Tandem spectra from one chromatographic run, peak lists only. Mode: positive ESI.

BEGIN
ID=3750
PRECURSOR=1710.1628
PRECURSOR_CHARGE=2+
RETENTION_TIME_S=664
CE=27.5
MZ, height
2093.1936, 999
566.0924, 921
263.4990, 539
END

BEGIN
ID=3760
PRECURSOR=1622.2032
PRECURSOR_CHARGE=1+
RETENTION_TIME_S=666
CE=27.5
MZ, height
184.0739, 999
END

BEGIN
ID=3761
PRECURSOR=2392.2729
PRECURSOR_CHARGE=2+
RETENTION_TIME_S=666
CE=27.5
MZ, height
1594.1964, 69
834.6016, 55
833.5883, 73
832.5826, 176
810.5866, 87
809.5878, 426
808.5851, 999
773.5090, 98
750.5136, 242
749.5114, 583
649.5211, 141
626.5223, 213
625.5187, 567
603.5372, 125
END

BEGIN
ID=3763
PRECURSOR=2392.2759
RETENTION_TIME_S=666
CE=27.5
MZ, height
1257.9521, 92
832.5858, 150
809.5897, 264
808.5840, 854
806.0903, 100
750.5150, 101
749.5111, 672
649.5207, 220
626.5267, 226
625.5172, 999
603.5367, 371
502.3345, 101
198.0901, 284
184.0737, 725
END

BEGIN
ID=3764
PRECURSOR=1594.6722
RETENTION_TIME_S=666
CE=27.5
MZ, height
809.5887, 46
808.5851, 484
750.5130, 61
749.5116, 510
626.5214, 110
625.5184, 999
603.5361, 237
465.2383, 41
198.0896, 65
184.0737, 51
146.9822, 490
END

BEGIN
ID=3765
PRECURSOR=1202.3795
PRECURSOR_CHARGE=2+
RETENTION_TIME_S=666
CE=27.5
MZ, height
2026.2983, 38
810.5865, 132
809.5876, 511
808.5859, 752
750.5144, 350
749.5115, 626
627.5281, 100
626.5213, 590
625.5191, 999
604.5408, 152
603.5375, 228
465.2443, 68
198.0893, 46
184.0742, 88
END

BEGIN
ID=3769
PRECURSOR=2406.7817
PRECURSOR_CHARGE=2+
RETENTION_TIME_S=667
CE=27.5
MZ, height
3871.8457, 138
3614.8972, 131
1619.1799, 139
834.6000, 172
833.5920, 145
832.5879, 214
810.5878, 144
809.5928, 544
808.5844, 999
750.5197, 318
749.5090, 696
649.5218, 261
626.5254, 282
625.5200, 813
END

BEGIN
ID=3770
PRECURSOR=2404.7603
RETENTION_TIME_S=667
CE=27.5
MZ, height
2126.8865, 210
2041.7679, 209
1390.5435, 196
809.5941, 319
808.5790, 757
773.5202, 213
750.5103, 348
749.5138, 563
694.8682, 221
649.5204, 418
626.5240, 307
625.5192, 999
603.5374, 284
184.0735, 393
END

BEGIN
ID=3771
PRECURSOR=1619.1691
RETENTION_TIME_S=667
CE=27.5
MZ, height
808.5947, 475
773.5173, 413
749.5192, 318
650.5306, 813
649.5251, 777
626.5240, 450
625.5235, 999
435.8381, 228
398.6648, 237
200.5922, 159
184.0741, 475
176.2630, 191
146.9820, 732
END

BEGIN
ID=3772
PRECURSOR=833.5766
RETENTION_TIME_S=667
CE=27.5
MZ, height
777.3749, 129
774.5193, 179
767.1121, 127
650.5214, 999
628.5345, 192
605.2038, 126
349.9150, 106
184.0745, 402
180.9562, 116
146.9823, 959
109.9107, 107
91.9549, 664
91.9482, 733
86.0967, 317
END

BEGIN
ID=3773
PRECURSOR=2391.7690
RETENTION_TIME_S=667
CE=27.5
MZ, height
1211.8752, 138
867.7009, 111
809.5901, 148
808.5853, 558
749.5117, 362
626.5255, 204
625.5183, 716
603.5380, 253
506.3640, 134
502.3301, 213
359.5392, 87
248.7255, 82
198.0895, 266
184.0735, 999
END

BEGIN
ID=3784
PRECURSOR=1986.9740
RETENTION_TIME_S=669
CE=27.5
MZ, height
809.5888, 70
808.5849, 645
750.5156, 69
749.5110, 519
626.5189, 125
625.6193, 58
625.5181, 999
603.5375, 316
506.3621, 85
503.3359, 57
502.3314, 113
198.0893, 155
184.0731, 123
146.9824, 330
END

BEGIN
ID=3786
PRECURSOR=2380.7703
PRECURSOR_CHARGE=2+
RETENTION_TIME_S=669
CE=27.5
MZ, height
1595.1794, 53
1594.1826, 104
809.5883, 221
808.5848, 999
800.6177, 41
750.5141, 114
749.5115, 551
626.5208, 113
625.5183, 588
603.5359, 125
END

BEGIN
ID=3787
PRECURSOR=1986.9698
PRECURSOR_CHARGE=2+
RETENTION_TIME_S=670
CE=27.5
MZ, height
1595.1862, 44
1594.1810, 61
810.5893, 32
809.5883, 282
808.5845, 999
800.6159, 32
750.5146, 175
749.5114, 601
626.5217, 189
625.5183, 702
604.5417, 47
603.5355, 139
END

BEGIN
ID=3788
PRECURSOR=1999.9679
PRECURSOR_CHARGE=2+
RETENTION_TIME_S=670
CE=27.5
MZ, height
2147.3904, 51
834.5928, 54
832.5821, 187
810.5936, 68
809.5902, 237
808.5849, 999
773.5140, 136
750.5196, 124
749.5122, 547
650.5264, 47
649.5126, 187
626.5196, 169
625.5184, 692
603.5396, 148
END

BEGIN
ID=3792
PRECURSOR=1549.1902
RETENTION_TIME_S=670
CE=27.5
MZ, height
1542.3804, 51
1441.0319, 55
966.2501, 54
487.0869, 42
185.0772, 147
184.0739, 999
181.7532, 31
126.7084, 32
END

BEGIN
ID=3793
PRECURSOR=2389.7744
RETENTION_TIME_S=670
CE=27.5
MZ, height
1237.5669, 191
809.5878, 253
808.5832, 952
765.4942, 278
759.9747, 168
750.5137, 370
749.5114, 747
626.5239, 393
625.5154, 921
603.5386, 243
309.7098, 149
198.0895, 293
184.0740, 999
183.0355, 137
END

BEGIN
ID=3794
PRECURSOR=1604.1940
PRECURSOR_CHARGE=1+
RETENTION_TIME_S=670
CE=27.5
MZ, height
1437.6960, 60
769.4539, 44
665.8604, 44
482.3842, 36
367.8221, 31
351.2047, 35
249.0569, 31
184.0739, 999
168.2400, 30
125.0002, 41
END

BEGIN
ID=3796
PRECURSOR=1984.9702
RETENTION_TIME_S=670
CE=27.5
MZ, height
1198.8860, 270
1198.3821, 182
1108.8193, 224
948.5463, 236
824.5577, 427
820.5233, 190
806.0830, 375
805.5794, 413
765.4755, 195
603.5378, 404
506.3627, 757
502.3305, 999
198.0899, 597
184.0734, 739
END

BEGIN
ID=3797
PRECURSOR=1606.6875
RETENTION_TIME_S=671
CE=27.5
MZ, height
1351.2684, 77
808.5889, 83
749.5143, 201
649.5226, 166
625.5176, 285
594.5305, 64
434.5218, 60
368.3932, 74
291.3492, 56
205.9460, 60
186.9828, 61
185.0778, 87
184.0739, 999
146.9818, 138
END

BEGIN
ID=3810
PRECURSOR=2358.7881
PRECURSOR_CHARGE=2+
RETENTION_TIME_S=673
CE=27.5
MZ, height
1573.2025, 153
1572.1993, 253
800.6185, 60
787.6064, 225
786.6029, 999
END

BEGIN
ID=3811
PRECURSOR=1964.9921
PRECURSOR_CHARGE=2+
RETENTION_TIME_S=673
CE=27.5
MZ, height
1574.1840, 40
1573.2056, 157
1572.2061, 233
800.6230, 62
788.6132, 39
787.6058, 300
786.6032, 999
END

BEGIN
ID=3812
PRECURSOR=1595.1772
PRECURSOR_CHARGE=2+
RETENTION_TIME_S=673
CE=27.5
MZ, height
1595.1870, 41
809.5882, 654
808.5849, 999
750.5148, 428
749.5119, 706
626.5217, 487
625.5186, 964
604.5405, 104
603.5366, 208
465.2382, 38
END

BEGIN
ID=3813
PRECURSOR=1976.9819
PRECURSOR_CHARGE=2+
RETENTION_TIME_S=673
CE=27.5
MZ, height
1595.1936, 72
1594.1962, 90
1572.1992, 82
810.5880, 46
809.5882, 371
808.5848, 999
800.6194, 56
787.6077, 131
786.6031, 394
750.5140, 186
749.5117, 561
626.5220, 171
625.5184, 602
603.5366, 121
END

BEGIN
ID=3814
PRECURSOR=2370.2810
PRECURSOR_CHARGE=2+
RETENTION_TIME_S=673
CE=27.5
MZ, height
1595.1803, 155
1594.1772, 144
1572.2158, 94
810.5950, 88
809.5886, 444
808.5850, 999
800.6197, 67
787.6040, 145
786.6030, 447
750.5154, 189
749.5122, 515
626.5220, 165
625.5182, 488
603.5392, 110
END

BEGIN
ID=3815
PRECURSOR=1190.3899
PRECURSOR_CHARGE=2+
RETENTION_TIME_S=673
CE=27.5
MZ, height
2103.5134, 41
1093.5514, 39
809.5920, 112
808.5873, 251
787.6077, 49
786.6050, 122
750.5186, 83
749.5153, 183
626.5179, 121
625.5176, 321
603.5374, 74
502.3337, 53
185.0773, 42
184.0739, 999
END

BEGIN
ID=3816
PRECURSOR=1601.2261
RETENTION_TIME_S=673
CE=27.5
MZ, height
905.9347, 30
506.3633, 38
503.3382, 37
502.3323, 60
198.0900, 55
186.0786, 53
185.0776, 162
184.0739, 999
END

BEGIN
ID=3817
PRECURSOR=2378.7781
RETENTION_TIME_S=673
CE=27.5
MZ, height
808.5847, 277
806.0771, 123
805.5832, 88
800.6249, 71
750.5175, 78
749.5140, 173
625.5159, 282
604.5391, 74
603.5390, 145
506.3590, 204
503.3346, 73
502.3309, 292
198.0893, 237
184.0738, 999
END

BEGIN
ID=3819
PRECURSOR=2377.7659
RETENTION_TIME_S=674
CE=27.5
MZ, height
1567.9960, 99
1198.8760, 161
1154.4983, 105
1108.8319, 104
808.5869, 131
805.5794, 200
749.5212, 112
626.5226, 111
625.5161, 188
603.5377, 190
506.3672, 223
502.3369, 208
198.0890, 152
184.0742, 999
END

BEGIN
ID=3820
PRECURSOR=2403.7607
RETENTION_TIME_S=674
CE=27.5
MZ, height
1754.3160, 184
1216.6888, 140
1165.8878, 148
809.5925, 452
808.5841, 999
750.5152, 215
749.5162, 688
691.6601, 157
649.5181, 237
626.5214, 454
625.5176, 938
603.5380, 177
198.0893, 156
184.0738, 422
END

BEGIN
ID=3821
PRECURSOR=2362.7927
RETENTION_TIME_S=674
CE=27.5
MZ, height
809.5906, 49
808.5877, 65
787.6129, 52
786.5995, 44
750.5065, 37
749.5154, 70
626.5245, 47
625.5208, 112
603.5380, 47
185.0776, 118
184.0739, 999
END

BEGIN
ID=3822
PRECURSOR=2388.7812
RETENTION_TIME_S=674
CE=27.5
MZ, height
1091.5415, 139
887.0710, 134
809.5980, 201
808.5914, 550
750.5162, 218
749.5107, 425
675.4735, 150
626.5242, 309
625.5215, 548
603.5385, 181
576.3973, 175
513.7557, 135
198.0882, 170
184.0739, 999
END

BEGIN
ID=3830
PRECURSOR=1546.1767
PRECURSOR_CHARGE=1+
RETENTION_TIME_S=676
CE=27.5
MZ, height
184.0739, 999
END

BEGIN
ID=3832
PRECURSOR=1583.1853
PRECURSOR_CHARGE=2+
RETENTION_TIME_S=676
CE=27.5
MZ, height
1573.2007, 62
1190.8826, 63
809.5883, 440
808.5845, 999
787.6075, 230
786.6028, 444
750.5150, 292
749.5121, 725
626.5228, 362
625.5184, 934
604.5428, 74
603.5369, 190
506.3628, 98
502.3314, 210
END

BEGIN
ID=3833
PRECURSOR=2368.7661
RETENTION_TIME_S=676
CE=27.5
MZ, height
1304.9408, 44
973.3370, 43
809.5922, 109
808.5881, 428
786.6027, 76
782.5669, 48
750.5189, 100
749.5143, 287
626.5213, 254
625.5185, 559
603.5352, 68
577.5158, 56
198.0891, 130
184.0738, 999
END

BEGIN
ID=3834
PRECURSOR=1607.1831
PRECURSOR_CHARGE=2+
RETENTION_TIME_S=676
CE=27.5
MZ, height
1744.2863, 121
832.5897, 295
809.5869, 538
808.5864, 999
773.5104, 197
750.5136, 312
749.5143, 872
673.4491, 121
650.5241, 198
649.5195, 469
626.5253, 374
625.5177, 954
604.5476, 133
603.5403, 217
END

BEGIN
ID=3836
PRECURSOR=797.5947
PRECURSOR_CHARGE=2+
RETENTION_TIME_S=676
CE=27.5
MZ, height
1512.0792, 38
1324.8284, 44
1265.4523, 33
1098.7355, 34
797.6049, 32
638.3538, 31
628.5389, 57
614.5200, 47
506.3594, 31
502.3326, 48
488.1350, 31
185.0784, 122
184.0740, 999
146.9820, 39
END

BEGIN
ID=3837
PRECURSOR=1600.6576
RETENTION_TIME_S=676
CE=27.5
MZ, height
1206.8628, 32
506.3617, 57
503.3359, 48
502.3319, 151
198.0898, 75
186.0784, 36
185.0776, 115
184.0740, 999
124.9998, 30
END

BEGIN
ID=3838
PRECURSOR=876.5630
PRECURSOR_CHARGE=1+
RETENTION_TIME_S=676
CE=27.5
MZ, height
808.5818, 298
749.5092, 380
625.5196, 884
603.5350, 292
318.7960, 40
259.2425, 39
231.8187, 43
184.0739, 64
146.9823, 999
91.9502, 325
86.0967, 277
END

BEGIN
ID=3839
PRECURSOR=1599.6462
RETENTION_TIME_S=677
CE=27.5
MZ, height
185.0774, 73
184.0740, 999
125.0004, 34
END

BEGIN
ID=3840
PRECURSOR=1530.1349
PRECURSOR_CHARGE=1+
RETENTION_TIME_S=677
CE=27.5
MZ, height
1461.3743, 44
748.3011, 56
184.0741, 999
134.5903, 44
126.8506, 48
105.5472, 33
END

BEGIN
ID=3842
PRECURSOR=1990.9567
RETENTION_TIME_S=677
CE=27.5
MZ, height
810.5887, 137
809.5900, 458
808.5860, 551
751.5204, 147
750.5165, 316
749.5120, 538
627.5267, 197
626.5227, 628
625.5190, 999
604.5405, 162
603.5368, 238
198.0899, 124
184.0740, 683
146.9823, 620
END

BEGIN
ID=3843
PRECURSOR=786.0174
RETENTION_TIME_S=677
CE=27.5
MZ, height
184.0741, 999
86.0967, 40
END

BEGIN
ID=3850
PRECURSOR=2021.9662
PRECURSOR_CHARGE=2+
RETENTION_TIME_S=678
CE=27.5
MZ, height
3459.2617, 30
1595.1932, 70
1594.1708, 83
810.5946, 41
809.5873, 318
808.5852, 999
800.6274, 37
750.5154, 171
749.5119, 545
626.5233, 171
625.6196, 30
625.5186, 667
604.5433, 39
603.5333, 112
END

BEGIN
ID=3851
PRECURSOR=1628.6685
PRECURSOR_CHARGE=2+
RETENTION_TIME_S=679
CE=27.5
MZ, height
1912.5714, 44
1595.1809, 55
1594.1851, 82
1515.9277, 48
936.0220, 38
858.6435, 43
809.5883, 221
808.5847, 999
750.5153, 88
749.5123, 570
626.5278, 137
625.5195, 708
603.5361, 150
END

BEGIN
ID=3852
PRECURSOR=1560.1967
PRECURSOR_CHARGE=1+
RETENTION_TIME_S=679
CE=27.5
MZ, height
1344.4243, 44
787.8182, 43
738.5325, 38
544.4331, 34
202.6883, 33
184.0740, 999
END

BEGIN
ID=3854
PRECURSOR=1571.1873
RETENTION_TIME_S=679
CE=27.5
MZ, height
184.0739, 999
END

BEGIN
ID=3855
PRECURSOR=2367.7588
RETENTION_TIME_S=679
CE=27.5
MZ, height
2176.9521, 206
2081.7832, 222
1310.7700, 190
1208.6694, 174
834.4591, 190
809.5925, 292
808.5891, 625
750.5134, 218
749.5118, 461
626.5264, 384
625.5118, 701
603.5337, 196
516.9581, 162
184.0739, 999
END

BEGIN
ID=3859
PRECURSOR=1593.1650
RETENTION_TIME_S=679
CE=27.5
MZ, height
808.5897, 387
749.5121, 516
625.5163, 999
603.5403, 322
592.7197, 132
491.1451, 122
411.8398, 106
372.4029, 121
343.0992, 103
235.4675, 112
184.0735, 638
170.5374, 74
146.9817, 450
142.2658, 77
END

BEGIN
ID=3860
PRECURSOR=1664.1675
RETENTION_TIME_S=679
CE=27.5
MZ, height
1472.7212, 137
852.1462, 126
831.9702, 137
813.8231, 128
809.5926, 360
808.5859, 662
751.5289, 213
750.5143, 310
749.5135, 469
626.5282, 601
625.5172, 999
603.5327, 187
184.0741, 134
146.9822, 728
END

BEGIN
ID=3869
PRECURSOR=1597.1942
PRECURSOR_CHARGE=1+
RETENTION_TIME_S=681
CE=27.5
MZ, height
810.5945, 74
809.5884, 110
808.5850, 113
751.5196, 50
750.5151, 124
749.5118, 119
627.5261, 106
626.5220, 217
625.5185, 286
604.5401, 52
603.5359, 85
185.0776, 53
184.0739, 999
146.9822, 240
END

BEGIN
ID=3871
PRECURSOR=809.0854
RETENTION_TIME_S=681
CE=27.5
MZ, height
749.5112, 95
626.5238, 57
625.5193, 390
603.5363, 162
465.2391, 35
184.0745, 55
146.9823, 999
95.0861, 35
91.9491, 48
86.0967, 300
81.0702, 37
END

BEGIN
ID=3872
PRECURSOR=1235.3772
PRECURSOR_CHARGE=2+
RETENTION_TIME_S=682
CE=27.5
MZ, height
1596.2429, 55
1450.3257, 48
1207.9596, 39
1192.7360, 39
809.5889, 279
808.5861, 937
750.5138, 185
749.5123, 641
626.5198, 178
625.5179, 999
603.5386, 248
538.0435, 34
507.6691, 75
198.0899, 33
END

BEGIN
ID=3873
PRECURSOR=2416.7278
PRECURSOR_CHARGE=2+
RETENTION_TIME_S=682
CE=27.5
MZ, height
3656.1990, 89
3172.1689, 78
2218.6670, 83
810.5896, 100
809.5903, 474
808.5864, 999
750.5109, 132
749.5116, 510
626.5256, 196
625.5185, 668
603.5398, 166
506.3527, 67
481.9745, 64
440.0222, 62
END

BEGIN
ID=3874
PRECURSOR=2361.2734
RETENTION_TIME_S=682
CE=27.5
MZ, height
1789.9132, 91
808.5873, 202
787.6066, 88
750.5112, 90
749.5139, 188
633.6744, 77
625.5211, 225
603.5385, 129
288.4347, 59
185.0768, 67
184.0740, 999
183.3988, 44
161.8522, 48
END

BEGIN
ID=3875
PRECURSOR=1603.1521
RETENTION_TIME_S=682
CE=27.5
MZ, height
1053.4772, 206
825.3109, 204
809.6010, 229
749.5067, 321
651.5349, 211
626.5239, 313
625.5186, 699
368.3026, 166
256.0414, 171
229.3223, 161
220.7777, 154
184.0737, 999
146.9818, 421
138.2510, 138
END

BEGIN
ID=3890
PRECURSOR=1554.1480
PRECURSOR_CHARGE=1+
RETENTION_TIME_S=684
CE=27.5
MZ, height
786.6078, 52
184.0740, 999
END

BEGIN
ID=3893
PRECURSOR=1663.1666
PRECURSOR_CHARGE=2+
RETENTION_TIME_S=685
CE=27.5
MZ, height
2837.7986, 46
2039.7791, 49
1931.1389, 40
1595.1779, 79
866.4410, 34
809.5870, 458
808.5864, 999
750.5167, 254
749.5119, 596
626.5235, 255
625.5183, 659
604.5408, 47
603.5352, 97
355.0093, 32
END

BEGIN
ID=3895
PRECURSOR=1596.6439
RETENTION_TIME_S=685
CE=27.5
MZ, height
810.5948, 126
809.5883, 215
808.5837, 167
751.5190, 107
750.5152, 229
749.5109, 195
627.5256, 178
626.5220, 412
625.5192, 456
604.5407, 106
603.5374, 123
198.0897, 68
184.0740, 999
146.9823, 423
END

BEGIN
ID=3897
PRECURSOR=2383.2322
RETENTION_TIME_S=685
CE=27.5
MZ, height
1841.7168, 130
1784.1499, 130
809.5889, 339
808.5797, 698
750.5153, 246
749.5118, 647
682.4834, 103
650.5016, 126
626.5272, 513
625.5195, 999
604.5401, 118
603.5352, 336
577.0806, 98
184.0737, 300
END

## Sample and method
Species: Mus musculus
Instrument: Thermo Q Exactive Orbitrap
Sample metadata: material: blood plasma; medium: control diet; treatment: vehicle; chromatography: Reversed phase; Thermo Acclaim C30 (150 x 2.1mm,3um)
Dataset: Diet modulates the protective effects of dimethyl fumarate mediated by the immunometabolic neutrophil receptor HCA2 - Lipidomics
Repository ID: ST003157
